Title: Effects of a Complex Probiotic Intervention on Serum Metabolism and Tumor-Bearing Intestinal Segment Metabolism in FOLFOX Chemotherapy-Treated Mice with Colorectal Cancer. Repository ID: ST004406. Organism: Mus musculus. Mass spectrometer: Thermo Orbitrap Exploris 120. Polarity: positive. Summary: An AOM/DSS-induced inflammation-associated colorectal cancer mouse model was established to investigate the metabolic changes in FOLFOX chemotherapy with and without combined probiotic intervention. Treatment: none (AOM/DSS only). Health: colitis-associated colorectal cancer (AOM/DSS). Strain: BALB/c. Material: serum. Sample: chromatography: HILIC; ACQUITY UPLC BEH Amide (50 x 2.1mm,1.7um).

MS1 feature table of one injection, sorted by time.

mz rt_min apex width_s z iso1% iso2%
268.104 1.25 4.4e5 7 - - -
604.064 1.25 4.0e5 10 - - -
1031.086 1.25 3.3e5 17 1 74 -
182.103 1.25 3.0e5 5 - - -
977.085 1.25 2.5e5 19 - - -
827.061 1.25 2.4e5 13 - - -
714.997 1.25 1.9e5 15 - - -
456.405 1.25 1.9e5 14 - - -
998.412 1.25 1.8e5 17 - - -
159.028 1.25 1.7e5 5 - - -
132.455 1.25 1.6e5 19 - - -
364.551 1.25 1.6e5 19 - - -
178.040 1.25 1.4e5 15 - - -
149.071 1.25 1.0e5 9 - - -
136.048 1.26 4.3e5 5 - - -
337.050 1.26 4.2e5 15 - - -
720.056 1.26 3.9e5 18 - - -
557.052 1.26 3.4e5 11 - - -
420.550 1.26 3.1e5 12 - - -
554.557 1.26 2.0e5 12 1 54 -
313.545 1.26 2.0e5 10 - - -
711.569 1.26 1.9e5 14 - - -
716.557 1.26 1.9e5 16 - - -
346.038 1.26 1.8e5 16 - - -
999.078 1.26 1.8e5 27 - - -
954.578 1.26 1.6e5 7 - - -
473.554 1.26 1.5e5 20 - - -
152.022 1.26 1.5e5 3 - - -
536.165 1.26 1.4e5 31 - - -
908.742 1.26 1.4e5 27 - - -
455.392 1.26 1.3e5 10 - - -
284.047 1.26 1.1e5 15 - - -
133.121 1.26 1.0e5 5 - - -
660.063 1.27 1.1e6 21 - - -
181.053 1.27 6.4e5 7 - - -
874.574 1.27 3.4e5 13 1 76 -
611.185 1.27 2.6e5 59 - - -
713.003 1.27 2.2e5 9 - - -
928.075 1.27 2.0e5 7 - - -
612.182 1.27 1.9e5 59 - - -
910.739 1.27 1.6e5 8 - - -
470.558 1.27 1.2e5 9 - - -
306.123 1.27 1.1e5 5 - - -
1116.583 1.29 5.1e5 17 - - -
1037.076 1.29 2.9e5 17 1 67 -
365.550 1.29 2.2e5 17 - - -
443.057 1.29 2.2e5 13 - - -
1086.751 1.29 1.8e5 26 - - -
500.054 1.29 1.7e5 23 - - -
286.044 1.29 1.6e5 21 - - -
711.004 1.29 1.5e5 16 - - -
474.552 1.29 1.4e5 5 - - -
980.578 1.29 1.2e5 8 - - -
143.064 1.29 1.1e5 7 - - -
979.580 1.29 9.4e4 4 - - -
112.050 1.30 5.1e5 7 - - -
258.108 1.30 4.2e5 6 - - -
259.092 1.30 2.7e5 5 - - -
715.564 1.30 2.4e5 9 - - -
723.531 1.30 1.6e5 17 - - -
1109.592 1.30 1.6e5 19 - - -
416.556 1.31 1.8e5 17 - - -
548.066 1.31 1.3e5 15 - - -
980.744 1.32 1.6e5 13 - - -
1069.081 1.32 1.1e5 7 - - -
166.086 1.32 9.5e4 7 - - -
263.102 1.33 1.1e6 4 1 15 -
454.389 1.33 3.8e5 13 - - -
1068.418 1.33 1.2e5 9 - - -
81.045 1.33 1.0e5 21 - - -
1118.077 1.33 8.4e4 5 - - -
450.358 1.34 2.0e5 14 - - -
997.746 1.34 1.9e5 12 - - -
820.404 1.34 1.4e5 9 - - -
999.745 1.34 1.4e5 15 - - -
173.085 1.35 1.5e5 57 - - -
819.738 1.35 1.4e5 13 - - -
813.623 1.35 1.3e5 3 - - -
1000.409 1.35 1.2e5 11 - - -
822.068 1.35 1.1e5 7 - - -
730.735 1.35 1.1e5 7 - - -
1067.753 1.35 1.1e5 4 - - -
448.342 1.36 1.9e6 13 1 34 -
142.086 1.36 1.3e5 13 - - -
1117.078 1.36 9.2e4 5 - - -
186.066 1.36 7.4e4 6 - - -
908.078 1.37 1.6e5 26 - - -
231.088 1.37 1.5e5 24 - - -
452.373 1.39 3.1e5 11 - - -
1118.579 1.39 2.2e5 17 - - -
364.220 1.39 1.2e5 18 - - -
776.578 1.40 4.9e5 14 1 77 -
978.749 1.40 1.4e5 4 - - -
158.117 1.40 1.3e5 3 - - -
818.074 1.40 1.1e5 8 3 93 -
240.071 1.40 9.5e4 4 - - -
132.234 1.41 8.0e4 5 - - -
428.374 1.42 2.3e6 11 - - -
778.595 1.42 2.2e5 24 - - -
1070.416 1.42 1.5e5 22 - - -
430.379 1.42 1.2e5 12 - - -
925.079 1.42 1.1e5 14 - - -
759.222 1.42 1.0e5 8 - - -
90.410 1.43 1.1e6 4 - - -
90.521 1.43 5.7e5 3 - - -
1119.577 1.43 9.8e4 12 - - -
226.082 1.44 1.1e6 6 1 9 -
802.593 1.44 1.4e5 9 - - -
880.065 1.44 1.1e5 9 - - -
204.086 1.44 1.0e5 11 - - -
172.087 1.44 8.9e4 6 - - -
861.683 1.44 8.2e4 7 - - -
775.574 1.45 1.0e6 12 - - -
831.637 1.45 7.9e5 13 1 59 -
429.377 1.45 7.4e5 11 - - -
90.186 1.45 7.3e5 3 - - -
839.699 1.45 3.3e5 13 - - -
827.602 1.45 2.0e5 15 1 58 -
89.290 1.45 1.4e5 12 - - -
1112.089 1.45 1.3e5 6 - - -
89.401 1.45 8.1e4 7 - - -
144.102 1.45 7.8e4 6 - - -
89.514 1.46 5.2e5 14 - - -
414.358 1.46 2.7e5 9 - - -
907.412 1.46 1.1e5 9 - - -
277.216 1.46 7.3e4 8 - - -
90.410 1.47 2.2e6 3 - - -
89.625 1.47 2.6e5 14 - - -
716.559 1.47 9.9e4 5 - - -
327.201 1.47 9.0e4 5 - - -
1088.084 1.48 2.4e5 23 - - -
801.588 1.48 1.9e5 13 - - -
446.326 1.48 1.9e5 12 - - -
290.129 1.48 1.7e5 4 - - -
841.714 1.48 1.6e5 13 - - -
807.535 1.48 1.5e5 9 - - -
273.102 1.48 1.3e5 3 - - -
205.086 1.48 1.1e5 7 - - -
89.738 1.50 1.1e6 7 - - -
181.033 1.50 2.0e5 3 - - -
829.714 1.50 1.5e5 6 - - -
412.342 1.50 1.3e5 10 - - -
1090.079 1.50 1.2e5 15 - - -
730.735 1.50 1.1e5 7 - - -
295.226 1.50 9.6e4 6 - - -
116.045 1.51 1.4e6 5 - - -
203.015 1.51 3.1e5 5 - - -
791.605 1.51 2.9e5 13 1 63 -
176.078 1.51 2.9e5 6 - - -
198.062 1.51 2.1e5 5 - - -
218.989 1.51 1.2e5 3 - - -
845.592 1.51 1.0e5 11 - - -
829.620 1.52 4.5e5 13 1 54 -
187.225 1.52 1.1e5 9 - - -
1033.587 1.52 9.4e4 5 - - -
90.297 1.53 9.4e5 5 - - -
89.849 1.53 5.6e5 11 - - -
794.625 1.53 4.8e5 10 1 51 -
825.684 1.53 4.4e5 12 1 63 -
837.676 1.53 3.4e5 15 1 39 -
780.609 1.53 3.2e5 13 - - -
840.701 1.53 1.7e5 15 - - -
842.718 1.53 1.2e5 5 - - -
996.416 1.53 1.1e5 7 - - -
835.666 1.54 1.9e6 13 - - -
166.072 1.54 1.5e6 6 - - -
833.652 1.54 1.4e6 17 1 54 -
422.326 1.54 3.9e5 9 1 29 -
821.652 1.54 3.2e5 13 1 50 -
1000.411 1.54 1.8e5 4 - - -
814.816 1.54 1.1e5 7 - - -
111.092 1.55 9.4e4 5 - - -
793.621 1.56 8.4e5 11 - - -
90.633 1.56 5.5e5 9 - - -
819.637 1.56 1.8e5 11 1 64 -
910.074 1.56 1.6e5 18 - - -
910.740 1.56 1.4e5 14 - - -
338.341 1.56 1.2e5 11 - - -
813.080 1.56 9.8e4 6 - - -
580.361 1.56 8.3e4 4 - - -
398.326 1.57 2.6e6 8 1 26 -
90.186 1.57 2.2e6 10 - - -
90.521 1.57 2.1e6 11 - - -
90.297 1.57 1.2e6 6 - - -
836.670 1.57 9.1e5 13 - - -
827.701 1.57 9.1e5 12 1 51 -
88.852 1.57 5.7e5 7 - - -
271.092 1.57 3.4e5 5 - - -
88.964 1.57 2.7e5 9 - - -
203.423 1.57 8.3e4 7 - - -
90.744 1.57 7.7e4 5 - - -
719.100 1.57 7.4e4 5 - - -
133.072 1.58 9.4e5 5 - - -
89.962 1.58 2.4e5 9 - - -
155.054 1.58 2.0e5 5 - - -
849.624 1.58 1.9e5 10 1 76 -
395.298 1.58 1.8e5 7 - - -
1086.087 1.58 1.6e5 19 - - -
785.595 1.58 1.6e5 6 - - -
144.102 1.58 9.6e4 5 - - -
196.067 1.58 8.1e4 7 - - -
782.624 1.59 9.5e5 12 - - -
803.695 1.59 2.8e5 7 - - -
820.406 1.59 1.8e5 9 - - -
998.414 1.59 1.5e5 3 - - -
909.408 1.59 1.4e5 7 - - -
823.664 1.59 1.3e5 7 - - -
126.066 1.59 1.2e5 5 - - -
785.746 1.59 1.1e5 7 - - -
87.631 1.59 8.7e4 4 - - -
396.311 1.61 9.6e5 9 1 26 -
798.656 1.61 8.8e5 12 - - -
464.386 1.61 2.3e5 8 - - -
443.057 1.61 1.1e5 5 - - -
392.051 1.61 1.1e5 4 - - -
394.295 1.62 6.4e5 9 - - -
1069.749 1.62 1.6e5 22 - - -
1115.081 1.62 1.4e5 3 - - -
790.677 1.62 1.1e5 6 - - -
87.183 1.62 1.1e5 6 - - -
86.847 1.62 7.2e4 5 - - -
386.327 1.63 1.9e5 7 - - -
982.740 1.63 1.5e5 4 - - -
78.175 1.64 1.0e6 3 - - -
130.065 1.64 6.0e5 7 - - -
1118.578 1.64 1.3e5 5 - - -
78.287 1.65 7.6e5 3 - - -
910.072 1.65 1.6e5 3 - - -
114.055 1.66 2.1e5 9 - - -
81.290 1.67 2.2e6 4 - - -
208.097 1.67 1.6e6 2 - - -
79.230 1.67 1.4e6 9 - - -
76.039 1.67 1.2e6 2 - - -
139.050 1.67 6.8e5 3 - - -
116.071 1.67 6.2e5 17 - - -
100.039 1.67 3.6e5 37 - - -
128.070 1.67 3.4e5 26 - - -
130.050 1.67 2.7e5 16 - - -
102.128 1.68 2.8e6 15 - - -
771.638 1.68 2.5e6 3 1 36 -
81.066 1.68 2.4e6 2 - - -
781.621 1.68 2.0e6 12 - - -
797.653 1.68 1.9e6 13 - - -
112.050 1.68 1.4e6 4 - - -
732.000 1.68 1.3e6 2 - - -
118.032 1.68 1.1e6 12 - - -
902.572 1.68 1.0e6 3 - - -
735.995 1.68 1.0e6 2 - - -
87.295 1.68 8.9e5 12 - - -
807.570 1.68 7.7e5 13 - - -
737.990 1.68 6.7e5 2 - - -
185.071 1.68 6.3e5 3 - - -
729.998 1.68 5.5e5 2 - - -
214.086 1.68 4.8e5 3 - - -
358.979 1.68 4.7e5 2 - - -
87.407 1.68 4.1e5 11 - - -
360.977 1.68 4.0e5 2 - - -
627.537 1.68 2.8e5 3 - - -
144.065 1.68 2.8e5 14 - - -
113.071 1.68 2.7e5 3 - - -
87.071 1.68 2.6e5 9 - - -
773.652 1.70 2.3e6 5 1 47 -
580.432 1.70 2.0e6 3 - - -
787.605 1.70 1.8e6 11 - - -
802.686 1.70 1.4e6 5 - - -
751.575 1.70 1.4e6 4 1 52 -
536.406 1.70 1.3e6 4 1 23 -
851.637 1.70 1.1e6 3 1 43 -
81.177 1.70 1.1e6 4 - - -
166.072 1.70 8.9e5 5 - - -
779.603 1.70 7.6e5 3 - - -
84.181 1.70 6.7e5 3 - - -
808.583 1.70 6.6e5 9 - - -
358.295 1.70 6.4e5 5 - - -
769.617 1.70 5.0e5 3 - - -
436.354 1.70 4.8e5 3 - - -
84.405 1.70 4.6e5 3 - - -
789.623 1.70 4.5e5 3 - - -
80.842 1.70 3.8e5 3 - - -
82.847 1.70 2.9e5 3 - - -
104.107 1.70 2.9e5 8 - - -
83.957 1.70 2.3e5 3 - - -
81.401 1.71 2.8e6 5 - - -
769.561 1.71 2.6e6 4 1 51 24
739.513 1.71 2.5e6 7 1 53 -
76.618 1.71 2.3e6 2 - - -
714.564 1.71 1.4e6 7 - - -
115.086 1.71 1.2e6 7 - - -
767.542 1.71 1.1e6 4 - - -
80.618 1.71 1.1e6 7 - - -
82.393 1.71 8.4e5 6 - - -
739.575 1.71 7.5e5 3 - - -
78.510 1.71 7.4e5 3 - - -
596.367 1.71 7.0e5 4 - - -
1080.369 1.71 6.8e5 3 - - -
726.056 1.71 6.8e5 5 - - -
81.513 1.71 6.7e5 4 - - -
779.497 1.71 5.7e5 5 - - -
388.253 1.71 4.9e5 11 - - -
578.419 1.71 4.5e5 3 - - -
82.504 1.71 3.9e5 5 - - -
97.076 1.71 3.9e5 5 - - -
140.118 1.71 3.4e5 5 - - -
111.092 1.71 2.5e5 3 - - -
782.567 1.72 2.7e6 9 1 42 -
1065.850 1.72 1.9e6 4 2 124 -
298.114 1.72 1.8e6 5 - - -
810.601 1.72 1.8e6 9 1 39 -
79.733 1.72 9.9e5 5 - - -
1076.841 1.72 9.1e5 5 2 109 -
803.662 1.72 8.3e5 6 1 27 -
736.568 1.72 8.1e5 3 - - -
777.496 1.72 7.9e5 6 - - -
1085.331 1.72 7.6e5 5 - - -
279.159 1.72 6.7e5 12 - - -
778.504 1.72 6.4e5 3 - - -
762.591 1.72 5.3e5 7 - - -
703.792 1.72 5.1e5 5 - - -
600.404 1.72 5.0e5 4 - - -
80.729 1.72 4.6e5 5 - - -
610.184 1.72 4.4e5 68 - - -
162.066 1.72 3.6e5 7 - - -
478.293 1.72 3.3e5 7 - - -
704.642 1.73 2.3e6 6 - - -
126.066 1.73 1.1e6 5 - - -
78.510 1.73 1.0e6 4 - - -
788.615 1.73 9.8e5 9 - - -
1065.345 1.73 8.6e5 3 - - -
713.556 1.73 6.4e5 7 - - -
242.113 1.73 4.4e5 4 - - -
1058.834 1.73 4.2e5 3 - - -
175.890 1.73 4.1e5 6 - - -
79.844 1.73 4.1e5 5 - - -
176.146 1.73 4.0e5 6 - - -
722.546 1.74 2.8e6 6 2 77 -
508.376 1.74 2.4e6 6 1 23 -
155.174 1.74 1.3e6 3 - - -
636.496 1.74 8.8e5 7 - - -
1073.833 1.74 8.2e5 5 2 149 -
703.078 1.74 7.8e5 3 - - -
176.018 1.74 7.7e5 5 - - -
721.541 1.74 6.7e5 7 2 86 -
699.541 1.74 6.5e5 8 - - -
781.551 1.74 6.0e5 7 - - -
761.523 1.74 4.4e5 5 - - -
834.597 1.74 4.0e5 8 - - -
785.590 1.74 3.2e5 8 - - -
302.215 1.75 2.6e6 5 1 16 -
182.048 1.75 1.3e6 3 - - -
704.048 1.75 7.6e5 3 - - -
76.841 1.75 4.9e5 6 - - -
132.102 1.75 3.4e5 12 - - -
176.142 1.75 2.4e5 5 - - -
544.295 1.76 1.3e6 5 - - -
173.071 1.76 1.2e6 13 - - -
687.542 1.76 1.1e6 7 1 55 -
174.102 1.76 1.1e6 4 - - -
175.896 1.76 7.6e5 7 - - -
108.055 1.76 5.9e5 13 - - -
391.777 1.76 5.2e5 5 - - -
801.540 1.76 5.1e5 5 - - -
185.077 1.76 4.9e5 9 - - -
410.290 1.76 4.2e5 3 - - -
480.309 1.76 3.8e5 6 - - -
711.542 1.77 2.1e6 7 1 36 -
76.730 1.77 2.0e6 7 - - -
553.407 1.77 1.4e6 6 - - -
622.479 1.77 1.2e6 6 1 33 -
371.264 1.77 1.1e6 5 - - -
70.065 1.77 6.0e5 10 - - -
274.274 1.77 5.1e5 12 - - -
700.544 1.77 4.4e5 4 - - -
144.982 1.77 4.0e5 7 - - -
102.091 1.77 2.4e5 5 - - -
606.296 1.78 2.7e6 6 1 40 -
1135.669 1.78 1.8e6 5 1 60 -
75.061 1.78 1.4e6 6 - - -
727.515 1.78 1.4e6 7 - - -
634.481 1.78 1.3e6 6 1 35 -
697.524 1.78 8.7e5 5 - - -
128.082 1.78 7.2e5 6 - - -
1081.718 1.78 6.8e5 3 - - -
526.430 1.78 6.0e5 10 - - -
75.172 1.78 5.8e5 5 - - -
632.465 1.78 5.6e5 4 - - -
632.945 1.78 4.7e5 3 - - -
620.465 1.78 4.2e5 3 - - -
99.092 1.78 3.5e5 16 - - -
136.086 1.78 3.4e5 5 - - -
506.360 1.79 2.1e6 5 1 28 -
673.527 1.79 1.8e6 6 1 36 -
590.382 1.79 1.3e6 5 1 45 -
1131.824 1.79 1.1e6 3 1 71 -
118.634 1.79 8.1e5 4 - - -
545.288 1.79 7.9e5 3 - - -
1151.797 1.79 6.6e5 3 1 79 -
113.071 1.79 5.9e5 8 - - -
713.498 1.79 4.3e5 3 - - -
226.159 1.79 4.3e5 14 - - -
131.081 1.79 3.2e5 9 - - -
